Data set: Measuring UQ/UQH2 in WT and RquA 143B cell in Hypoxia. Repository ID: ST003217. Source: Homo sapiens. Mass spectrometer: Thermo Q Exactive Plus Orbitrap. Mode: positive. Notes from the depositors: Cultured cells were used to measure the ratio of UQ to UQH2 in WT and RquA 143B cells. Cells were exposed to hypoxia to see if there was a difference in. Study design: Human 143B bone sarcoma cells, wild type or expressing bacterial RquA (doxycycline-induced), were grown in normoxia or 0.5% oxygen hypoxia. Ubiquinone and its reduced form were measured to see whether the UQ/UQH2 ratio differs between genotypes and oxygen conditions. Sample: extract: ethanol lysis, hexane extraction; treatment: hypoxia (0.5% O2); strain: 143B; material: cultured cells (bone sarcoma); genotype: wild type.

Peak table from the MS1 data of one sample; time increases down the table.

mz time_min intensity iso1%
850.494 1.05 5.5e4 -
746.325 1.05 4.2e4 -
828.673 1.05 4.3e4 -
830.556 1.06 3.7e4 -
784.047 1.06 3.6e4 -
629.534 1.06 5.0e4 -
888.535 1.07 6.3e4 -
847.532 1.07 3.4e4 -
862.633 1.07 5.4e4 -
708.553 1.07 5.0e4 -
842.695 1.07 9.4e4 -
830.569 1.07 5.9e4 -
876.540 1.07 3.6e4 -
765.569 1.08 5.2e4 -
791.621 1.08 6.8e4 -
905.609 1.08 5.4e4 -
847.521 1.08 3.8e4 -
605.542 1.09 9.6e4 -
629.541 1.09 7.2e4 -
827.690 1.09 5.6e4 -
775.033 1.09 3.4e4 -
872.542 1.09 3.4e4 -
828.664 1.09 4.6e4 -
830.556 1.09 3.8e4 79
629.534 1.09 5.7e4 -
852.497 1.09 4.7e4 -
856.581 1.09 4.6e4 -
647.459 1.10 1.4e5 -
604.617 1.11 6.4e4 -
852.476 1.11 5.4e4 -
866.683 1.11 5.3e4 -
858.598 1.11 3.8e4 -
780.057 1.11 5.3e4 -
625.519 1.11 4.7e4 -
845.534 1.11 4.2e4 -
782.060 1.11 3.8e4 -
637.501 1.11 3.5e4 -
761.485 1.11 1.6e5 -
767.557 1.11 1.1e5 -
830.574 1.11 6.3e4 -
755.557 1.11 4.9e4 -
866.664 1.11 4.8e4 -
864.650 1.11 4.6e4 -
781.056 1.11 4.6e4 -
789.056 1.11 3.8e4 -
842.680 1.11 9.7e4 -
868.488 1.11 4.1e4 -
886.510 1.11 3.4e4 -
746.325 1.12 4.8e4 -
625.396 1.12 9.3e4 -
601.522 1.12 6.1e4 -
868.502 1.12 3.6e4 -
842.699 1.12 9.6e4 -
680.486 1.13 1.0e5 52
702.539 1.13 9.1e4 -
805.562 1.13 4.9e4 -
852.484 1.14 6.4e4 -
794.064 1.14 4.3e4 -
867.669 1.14 3.3e4 -
788.050 1.14 6.6e4 -
866.681 1.14 5.5e4 -
775.041 1.14 4.0e4 -
874.548 1.14 4.0e4 -
889.550 1.14 3.9e4 -
850.673 1.14 8.1e4 -
804.569 1.14 5.8e4 -
830.567 1.14 5.2e4 77
845.543 1.14 4.0e4 -
848.647 1.14 6.2e4 -
828.680 1.14 5.6e4 -
777.656 1.15 5.2e4 -
760.053 1.15 3.8e4 -
629.547 1.15 6.4e4 -
863.649 1.15 3.6e4 -
848.512 1.15 3.3e4 -
843.677 1.15 6.0e4 -
829.689 1.15 4.3e4 -
786.486 1.15 3.5e4 -
791.640 1.15 5.8e4 -
826.661 1.15 4.9e4 -
792.033 1.15 3.7e4 -
658.513 1.16 1.1e5 -
842.694 1.16 1.1e5 -
846.513 1.16 7.5e4 -
878.528 1.16 3.3e4 -
851.672 1.16 4.3e4 -
886.526 1.16 4.2e4 -
849.650 1.16 3.8e4 -
801.059 1.16 3.7e4 -
625.396 1.16 1.0e5 -
853.496 1.16 4.7e4 -
902.550 1.16 3.3e4 -
731.590 1.17 1.4e5 -
659.511 1.17 4.9e4 -
845.535 1.17 4.6e4 -
876.541 1.17 4.5e4 -
862.501 1.17 3.9e4 -
830.566 1.17 6.2e4 -
906.592 1.17 3.5e4 -
878.528 1.17 3.3e4 -
781.056 1.17 5.4e4 -
852.476 1.17 5.2e4 -
775.031 1.18 3.3e4 -
774.073 1.18 4.0e4 -
827.690 1.18 4.8e4 -
795.069 1.18 4.3e4 -
604.537 1.18 3.8e4 -
633.637 1.18 1.0e5 -
852.499 1.18 5.4e4 -
878.530 1.18 3.4e4 -
877.540 1.18 3.3e4 -
605.552 1.19 4.6e4 -
862.658 1.19 8.0e4 -
868.492 1.19 4.6e4 -
829.699 1.19 4.8e4 -
847.532 1.19 3.9e4 -
860.642 1.19 3.6e4 -
864.667 1.20 5.1e4 -
790.539 1.20 1.5e5 -
731.601 1.20 1.3e5 -
887.551 1.20 1.0e5 -
615.487 1.20 6.6e4 -
849.656 1.20 3.4e4 -
872.545 1.20 3.8e4 -
851.501 1.20 4.1e4 -
768.046 1.20 3.6e4 -
829.688 1.20 3.6e4 -
888.551 1.21 6.7e4 -
760.957 1.21 4.7e4 -
952.583 1.21 4.0e4 -
734.353 1.21 4.0e4 -
629.537 1.22 6.5e4 -
734.301 1.22 5.8e4 -
863.654 1.22 3.3e4 -
844.527 1.22 8.0e4 -
734.355 1.22 4.7e4 -
741.549 1.22 4.6e4 -
901.515 1.22 3.5e4 -
848.648 1.22 6.7e4 -
789.054 1.22 4.4e4 -
888.531 1.23 5.3e4 -
755.562 1.23 4.1e4 -
856.578 1.23 5.3e4 -
864.650 1.23 4.2e4 83
723.603 1.23 1.1e5 -
905.594 1.23 5.4e4 -
860.643 1.23 3.6e4 -
647.458 1.23 9.6e4 -
909.551 1.24 5.3e4 -
831.565 1.24 3.5e4 -
839.648 1.24 1.1e5 -
605.541 1.24 7.1e4 -
888.549 1.24 5.9e4 -
843.684 1.24 5.6e4 -
910.536 1.24 4.2e4 -
863.507 1.24 3.7e4 -
782.058 1.24 3.4e4 -
862.656 1.24 7.2e4 -
908.550 1.24 3.7e4 -
751.533 1.24 1.1e5 -
874.532 1.24 3.4e4 -
792.038 1.24 3.4e4 -
731.595 1.24 1.5e5 -
850.681 1.24 7.6e4 -
772.072 1.25 3.8e4 -
850.495 1.25 6.0e4 -
876.546 1.25 4.9e4 -
829.689 1.25 3.9e4 -
604.539 1.26 4.2e4 -
830.556 1.26 4.2e4 -
760.060 1.26 4.2e4 -
849.660 1.26 3.9e4 -
825.666 1.26 1.0e5 -
839.641 1.26 9.8e4 -
791.642 1.26 5.5e4 -
804.574 1.26 4.9e4 -
740.542 1.27 1.2e5 -
850.495 1.27 5.3e4 62
784.042 1.27 4.7e4 -
767.052 1.27 3.6e4 -
610.593 1.27 8.2e4 -
616.634 1.27 6.6e4 -
829.680 1.27 3.5e4 -
807.604 1.27 1.3e5 -
774.070 1.27 3.6e4 -
845.532 1.27 4.8e4 -
751.531 1.27 1.1e5 -
842.695 1.27 1.1e5 -
629.533 1.27 6.5e4 -
640.638 1.27 4.4e4 -
853.495 1.27 4.1e4 -
850.676 1.28 8.7e4 -
746.325 1.28 5.5e4 -
734.301 1.28 5.4e4 -
802.069 1.28 3.7e4 -
801.057 1.28 3.7e4 -
794.069 1.28 3.5e4 -
843.680 1.28 4.7e4 -
620.439 1.29 9.2e4 -
601.522 1.29 8.0e4 -
830.559 1.29 4.7e4 -
851.676 1.29 5.1e4 -
826.657 1.29 5.1e4 -
805.560 1.29 4.6e4 -
775.032 1.30 3.7e4 -
751.550 1.30 8.5e4 -
905.593 1.30 6.2e4 -
791.643 1.30 5.7e4 -
843.672 1.30 4.8e4 -
889.549 1.30 3.4e4 -
863.649 1.30 3.4e4 -
708.554 1.30 5.4e4 -
839.646 1.30 1.0e5 -
850.676 1.30 8.0e4 -
864.514 1.30 4.1e4 -
828.679 1.30 5.5e4 -
830.574 1.31 5.5e4 -
856.579 1.31 4.2e4 -
772.074 1.31 3.8e4 -
765.574 1.31 7.0e4 -
803.648 1.32 7.9e4 -
828.662 1.32 5.3e4 -
888.557 1.32 5.4e4 -
768.044 1.32 3.4e4 -
804.563 1.33 5.3e4 -
767.055 1.33 3.8e4 -
851.497 1.33 3.4e4 -
850.668 1.33 8.3e4 -
843.670 1.33 5.0e4 -
864.652 1.33 4.9e4 -
648.460 1.33 4.2e4 -
842.686 1.33 1.3e5 -
863.505 1.33 4.7e4 -
847.531 1.33 4.5e4 -
782.060 1.33 3.7e4 -
825.662 1.33 9.3e4 -
761.364 1.33 7.7e4 -
761.041 1.33 4.2e4 -
680.488 1.34 5.3e4 -
876.540 1.34 3.7e4 -
844.528 1.34 7.9e4 -
853.497 1.34 3.6e4 -
886.513 1.34 3.3e4 -
846.515 1.34 6.5e4 -
892.677 1.34 3.4e4 -
864.648 1.34 4.6e4 -
804.574 1.34 4.6e4 -
784.046 1.34 4.1e4 -
849.659 1.35 3.7e4 -
672.529 1.35 4.7e4 -
858.596 1.35 3.9e4 -
850.495 1.36 5.7e4 -
864.669 1.36 5.2e4 -
831.564 1.36 3.6e4 -
775.031 1.36 3.3e4 -
828.679 1.36 4.9e4 -
849.652 1.36 3.9e4 -
680.489 1.37 4.4e4 -
852.500 1.37 5.3e4 -
856.575 1.37 4.7e4 55
842.677 1.37 1.2e5 -
761.216 1.37 4.6e4 -
863.654 1.37 3.6e4 -
765.575 1.37 8.4e4 -
610.592 1.37 7.8e4 50
846.527 1.37 5.0e4 -
792.037 1.37 3.7e4 -
804.557 1.38 6.1e4 -
826.657 1.38 4.9e4 -
795.069 1.38 3.4e4 -
652.542 1.39 3.3e4 -
605.543 1.39 6.5e4 -
843.684 1.39 5.3e4 -
827.690 1.39 5.2e4 -
741.549 1.39 4.9e4 -
760.060 1.39 3.9e4 -
853.490 1.39 4.5e4 -
849.654 1.39 4.2e4 -
847.531 1.39 4.0e4 -
600.604 1.40 3.5e4 -
826.655 1.40 4.6e4 -
868.484 1.40 3.7e4 -
647.459 1.41 1.2e5 -
846.512 1.41 5.4e4 -
804.573 1.41 4.6e4 -
731.599 1.41 1.3e5 -
751.530 1.41 8.4e4 -
803.643 1.41 7.0e4 -
866.663 1.41 6.0e4 56
604.538 1.41 4.5e4 -
795.067 1.41 3.9e4 -
842.686 1.41 1.1e5 -
843.677 1.41 5.1e4 -
856.578 1.41 4.6e4 -
863.643 1.41 4.6e4 -
830.562 1.41 4.3e4 -
842.676 1.42 1.1e5 -
767.052 1.42 4.1e4 -
888.555 1.42 5.6e4 -
807.597 1.43 1.2e5 -
849.651 1.43 3.6e4 -
864.669 1.43 6.0e4 -
741.547 1.43 4.4e4 -
828.660 1.43 4.3e4 -
826.679 1.43 5.7e4 -
791.644 1.43 4.8e4 -
853.498 1.43 3.3e4 -
751.550 1.44 7.4e4 -
755.562 1.44 3.9e4 -
611.600 1.44 3.6e4 -
857.575 1.44 3.5e4 -
829.689 1.44 4.1e4 -
804.576 1.44 5.2e4 -
864.651 1.44 4.7e4 -
844.527 1.44 6.2e4 -
866.675 1.44 5.0e4 60
852.497 1.44 4.5e4 -
731.593 1.45 1.2e5 -
850.505 1.45 4.4e4 -
843.665 1.45 5.5e4 -
618.421 1.45 3.9e4 -
886.524 1.45 3.8e4 -
760.957 1.46 4.5e4 -
858.593 1.46 3.6e4 -
786.486 1.46 3.6e4 -
680.485 1.46 9.2e4 51
848.672 1.46 6.2e4 -
861.489 1.47 5.3e4 -
888.554 1.47 4.0e4 -
728.557 1.48 5.2e4 -
724.524 1.48 5.4e4 -
765.565 1.48 4.5e4 -
825.669 1.48 8.9e4 -
791.642 1.48 4.8e4 -
864.666 1.48 5.7e4 -
843.686 1.48 4.1e4 -
786.487 1.48 4.3e4 -
829.686 1.48 3.4e4 -
717.566 1.49 3.9e4 -
804.576 1.49 3.8e4 -
986.603 1.49 4.6e4 48
845.541 1.49 3.4e4 -
827.694 1.49 5.4e4 -
863.641 1.50 3.6e4 -
826.656 1.50 4.3e4 -
755.564 1.50 3.6e4 -
861.513 1.51 4.0e4 -
848.647 1.51 4.9e4 -
888.545 1.51 3.5e4 -
804.572 1.51 3.6e4 -
826.680 1.52 6.2e4 -
751.549 1.52 6.3e4 -
790.538 1.52 1.3e5 -
866.661 1.52 4.0e4 -
863.654 1.53 3.9e4 -
888.552 1.53 4.0e4 -
864.668 1.53 5.2e4 -
664.459 1.53 4.0e4 -
604.523 1.53 7.1e4 -
848.659 1.54 4.8e4 -
843.662 1.54 6.1e4 -
827.686 1.54 4.1e4 -
773.068 1.54 3.7e4 -
604.610 1.55 3.5e4 -
861.488 1.55 5.2e4 -
708.555 1.55 4.9e4 -
843.688 1.55 4.2e4 -
741.556 1.55 3.6e4 -
850.492 1.55 4.1e4 -
728.566 1.55 5.3e4 -
864.647 1.55 4.3e4 -
861.513 1.55 4.2e4 -
765.575 1.56 4.9e4 -
606.552 1.56 4.3e4 -
829.690 1.56 4.1e4 -
863.641 1.56 4.0e4 -
604.538 1.56 5.6e4 -
605.540 1.56 9.2e4 -
631.630 1.56 6.2e4 -
724.528 1.56 4.4e4 -
804.561 1.57 3.5e4 -
647.457 1.57 9.5e4 39
680.484 1.57 5.0e4 68
665.456 1.57 3.7e4 -
849.666 1.57 3.5e4 -
765.564 1.58 5.6e4 -
601.521 1.58 7.6e4 -
604.618 1.58 6.7e4 -
605.550 1.58 4.7e4 -
856.586 1.58 4.4e4 -
886.513 1.59 3.4e4 -
728.557 1.59 5.3e4 -
657.241 1.59 3.6e4 -
827.695 1.59 5.7e4 -
861.490 1.59 5.7e4 -
786.487 1.59 4.5e4 -
804.576 1.59 3.9e4 -
611.601 1.59 3.4e4 -
888.554 1.59 5.1e4 -
734.300 1.59 4.3e4 -
